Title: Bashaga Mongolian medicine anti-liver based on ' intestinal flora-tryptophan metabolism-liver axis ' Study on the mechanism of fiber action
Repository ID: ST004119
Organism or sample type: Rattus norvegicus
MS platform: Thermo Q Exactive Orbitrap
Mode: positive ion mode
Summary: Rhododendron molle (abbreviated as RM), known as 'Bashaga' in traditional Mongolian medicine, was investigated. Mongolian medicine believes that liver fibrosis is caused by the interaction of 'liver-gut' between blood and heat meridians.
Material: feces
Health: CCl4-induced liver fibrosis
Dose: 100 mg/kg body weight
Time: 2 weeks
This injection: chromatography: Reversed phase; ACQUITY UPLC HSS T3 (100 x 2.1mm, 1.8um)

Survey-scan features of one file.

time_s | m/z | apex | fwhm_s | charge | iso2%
344 | 515.297 | 6.0e5 | 8 | - | -
344 | 513.318 | 5.9e5 | 21 | - | -
344 | 487.237 | 5.6e5 | 13 | - | -
344 | 609.396 | 5.1e5 | 8 | - | -
344 | 563.355 | 4.7e5 | 11 | - | -
344 | 205.159 | 4.6e5 | 13 | - | -
344 | 385.273 | 4.6e5 | 30 | - | -
344 | 445.256 | 3.8e5 | 19 | - | -
344 | 442.303 | 3.4e5 | 15 | - | -
346 | 495.308 | 1.6e6 | 15 | - | -
346 | 158.154 | 1.6e6 | 8 | - | -
346 | 602.619 | 1.5e6 | 6 | - | -
346 | 445.331 | 1.4e6 | 21 | 1 | -
346 | 381.315 | 8.7e5 | 15 | - | -
346 | 125.986 | 8.4e5 | 28 | - | -
346 | 162.055 | 7.1e5 | 21 | - | -
346 | 400.329 | 5.3e5 | 11 | - | -
346 | 208.060 | 4.2e5 | 21 | - | -
346 | 464.319 | 3.5e5 | 43 | - | -
346 | 367.246 | 3.4e5 | 17 | - | -
346 | 296.230 | 3.2e5 | 8 | - | -
346 | 401.268 | 2.4e5 | 62 | - | -
348 | 177.164 | 2.0e6 | 11 | - | -
348 | 317.247 | 1.1e6 | 9 | - | -
348 | 584.327 | 3.5e5 | 26 | - | -
348 | 465.322 | 3.4e5 | 13 | - | -
348 | 305.247 | 2.8e5 | 13 | - | -
348 | 496.362 | 2.7e5 | 15 | - | -
348 | 200.227 | 2.6e5 | 19 | - | -
348 | 383.294 | 1.9e5 | 15 | - | -
350 | 635.318 | 1.9e6 | 9 | 1 | -
350 | 305.185 | 1.9e6 | 9 | 1 | -
350 | 330.300 | 1.7e6 | 11 | - | -
350 | 432.309 | 1.3e6 | 9 | - | -
350 | 318.159 | 8.6e5 | 9 | - | -
350 | 293.186 | 8.6e5 | 9 | - | -
350 | 315.168 | 6.4e5 | 9 | - | -
350 | 252.268 | 4.1e5 | 9 | - | -
350 | 109.023 | 4.1e5 | 54 | - | -
352 | 225.148 | 1.3e6 | 9 | - | -
